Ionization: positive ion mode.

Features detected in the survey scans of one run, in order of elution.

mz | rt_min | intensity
115.962 | 11.84 | 2.5e1
143.960 | 11.89 | 2.6e1
145.954 | 11.89 | 2.2e1
507.268 | 11.92 | 8.5e1
529.253 | 11.92 | 7.1e1
158.961 | 11.92 | 5.4e1
489.138 | 11.92 | 3.2e1
110.017 | 11.92 | 3.1e1
455.212 | 11.92 | 7.8e1
337.270 | 11.92 | 3.0e1
471.246 | 11.93 | 8.0e1
455.206 | 11.93 | 7.0e1
261.220 | 11.93 | 6.7e1
434.227 | 11.93 | 4.2e1
939.481 | 11.93 | 2.9e1
469.142 | 11.93 | 2.4e1
529.247 | 11.94 | 7.1e1
865.451 | 11.94 | 2.6e1
415.222 | 11.95 | 6.4e1
489.156 | 11.95 | 4.0e1
141.958 | 11.97 | 3.8e1
545.384 | 11.98 | 5.8e1
113.965 | 11.98 | 3.0e1
528.409 | 12.00 | 2.6e1
533.363 | 12.02 | 2.1e1
679.408 | 12.02 | 3.7e1
677.367 | 12.03 | 8.4e1
484.380 | 12.03 | 3.8e1
141.979 | 12.03 | 3.1e1
128.948 | 12.03 | 2.1e1
445.306 | 12.04 | 7.8e1
440.352 | 12.04 | 3.2e1
331.278 | 12.04 | 3.0e1
143.960 | 12.05 | 2.6e1
703.384 | 12.06 | 4.5e1
423.327 | 12.06 | 3.8e1
424.356 | 12.06 | 3.6e1
141.955 | 12.06 | 2.8e1
380.333 | 12.07 | 5.5e1
379.304 | 12.07 | 4.4e1
366.324 | 12.07 | 4.2e1
396.324 | 12.07 | 2.4e1
113.962 | 12.08 | 3.2e1
158.963 | 12.09 | 4.2e1
115.964 | 12.10 | 2.8e1
182.966 | 12.10 | 2.6e1
510.213 | 12.13 | 3.1e1
476.266 | 12.13 | 6.4e1
907.569 | 12.13 | 4.9e1
262.140 | 12.15 | 5.1e1
161.097 | 12.15 | 2.3e1
525.285 | 12.18 | 5.8e1
296.142 | 12.18 | 3.9e1
298.138 | 12.18 | 2.5e1
991.665 | 12.19 | 9.4e1
297.140 | 12.19 | 4.3e1
296.134 | 12.19 | 3.2e1
478.316 | 12.19 | 2.7e1
771.955 | 12.19 | 2.6e1
104.105 | 12.19 | 2.2e1
497.724 | 12.19 | 2.8e1
276.625 | 12.19 | 2.5e1
596.253 | 12.19 | 2.3e1
597.293 | 12.20 | 6.9e1
513.296 | 12.20 | 4.4e1
481.314 | 12.20 | 3.8e1
619.274 | 12.20 | 3.8e1
679.421 | 12.21 | 3.4e1
143.960 | 12.23 | 2.7e1
337.267 | 12.24 | 3.0e1
539.313 | 12.24 | 4.6e1
277.212 | 12.25 | 6.7e1
544.331 | 12.25 | 5.9e1
335.254 | 12.25 | 4.9e1
433.235 | 12.26 | 4.7e1
415.220 | 12.26 | 4.6e1
412.209 | 12.26 | 3.7e1
240.097 | 12.26 | 3.5e1
545.354 | 12.26 | 2.5e1
317.208 | 12.26 | 2.3e1
143.962 | 12.27 | 2.4e1
261.219 | 12.27 | 2.2e1
184.985 | 12.30 | 4.3e1
111.518 | 12.34 | 3.3e1
112.515 | 12.35 | 2.1e1
415.221 | 12.36 | 2.6e1
158.961 | 12.37 | 4.8e1
139.988 | 12.39 | 5.2e1
703.383 | 12.39 | 4.5e1
321.189 | 12.39 | 2.7e1
489.259 | 12.41 | 2.0e1
507.275 | 12.42 | 2.1e1
507.262 | 12.43 | 2.5e1
143.960 | 12.44 | 4.3e1
529.250 | 12.45 | 2.9e1
140.992 | 12.47 | 2.4e1
355.281 | 12.49 | 4.1e1
243.886 | 12.49 | 2.1e1
539.313 | 12.50 | 8.6e1
263.237 | 12.50 | 4.4e1
140.995 | 12.51 | 2.4e1
544.337 | 12.54 | 5.7e1
240.096 | 12.54 | 2.7e1
289.633 | 12.54 | 2.7e1
412.200 | 12.54 | 2.6e1
149.023 | 12.58 | 7.7e1
301.138 | 12.58 | 6.2e1
524.298 | 12.60 | 3.1e1
184.985 | 12.63 | 4.0e1
141.959 | 12.63 | 3.3e1
143.963 | 12.68 | 3.1e1
340.358 | 12.69 | 2.0e1
340.353 | 12.73 | 2.5e1
545.374 | 12.74 | 4.5e1
622.361 | 12.76 | 7.5e1
303.687 | 12.76 | 4.7e1
158.963 | 12.76 | 3.2e1
186.973 | 12.79 | 3.5e1
182.967 | 12.79 | 2.5e1
158.960 | 12.80 | 2.6e1
243.882 | 12.80 | 2.2e1
110.017 | 12.81 | 3.4e1
141.956 | 12.81 | 2.1e1
140.995 | 12.83 | 2.8e1
241.880 | 12.85 | 2.0e1
545.378 | 12.86 | 3.0e1
113.014 | 12.86 | 2.6e1
184.987 | 12.88 | 4.3e1
335.260 | 12.88 | 4.3e1
471.251 | 12.88 | 2.9e1
471.244 | 12.89 | 3.6e1
489.262 | 12.90 | 3.8e1
548.369 | 12.90 | 2.7e1
182.965 | 12.90 | 2.6e1
489.255 | 12.90 | 4.3e1
143.959 | 12.91 | 3.8e1
335.254 | 12.93 | 3.8e1
165.988 | 12.93 | 2.1e1
158.962 | 12.94 | 3.1e1
567.194 | 12.94 | 2.9e1
563.197 | 12.94 | 2.3e1
113.961 | 12.95 | 2.3e1
473.257 | 12.96 | 5.9e1
491.273 | 12.96 | 8.0e1
565.194 | 12.97 | 4.7e1
141.959 | 12.97 | 3.4e1
473.157 | 12.97 | 2.4e1
580.317 | 12.98 | 6.0e1
547.326 | 12.98 | 5.2e1
532.269 | 12.98 | 5.0e1
340.356 | 12.98 | 2.8e1
689.411 | 12.99 | 3.4e1
141.983 | 12.99 | 2.9e1
340.351 | 12.99 | 2.5e1
186.973 | 12.99 | 2.3e1
497.306 | 13.00 | 4.6e1
719.860 | 13.00 | 3.4e1
228.235 | 13.00 | 2.3e1
812.457 | 13.01 | 8.8e1
827.418 | 13.01 | 3.9e1
789.401 | 13.01 | 3.5e1
113.964 | 13.01 | 2.3e1
587.343 | 13.01 | 2.1e1
622.361 | 13.01 | 6.2e1
903.468 | 13.01 | 5.8e1
464.210 | 13.01 | 5.8e1
829.432 | 13.01 | 5.6e1
900.459 | 13.01 | 5.1e1
813.451 | 13.01 | 4.3e1
855.501 | 13.01 | 4.1e1
589.353 | 13.01 | 3.6e1
876.503 | 13.01 | 2.8e1
977.428 | 13.01 | 2.5e1
976.435 | 13.01 | 2.4e1
487.338 | 13.01 | 2.0e1
588.359 | 13.02 | 9.3e1
271.082 | 13.02 | 8.1e1
927.427 | 13.02 | 6.7e1
928.444 | 13.02 | 4.1e1
869.440 | 13.02 | 3.2e1
931.433 | 13.02 | 2.6e1
930.422 | 13.02 | 2.5e1
823.370 | 13.02 | 2.2e1
634.432 | 13.02 | 2.0e1
678.466 | 13.03 | 2.1e1
112.515 | 13.09 | 2.9e1
689.422 | 13.10 | 2.4e1
639.391 | 13.10 | 2.1e1
742.472 | 13.12 | 6.8e1
271.188 | 13.12 | 6.8e1
926.426 | 13.12 | 5.6e1
335.147 | 13.12 | 5.0e1
975.444 | 13.12 | 3.8e1
827.936 | 13.12 | 2.4e1
527.360 | 13.12 | 2.2e1
812.457 | 13.12 | 9.3e1
659.354 | 13.12 | 6.3e1
829.425 | 13.12 | 5.4e1
464.219 | 13.12 | 4.7e1
694.445 | 13.12 | 4.5e1
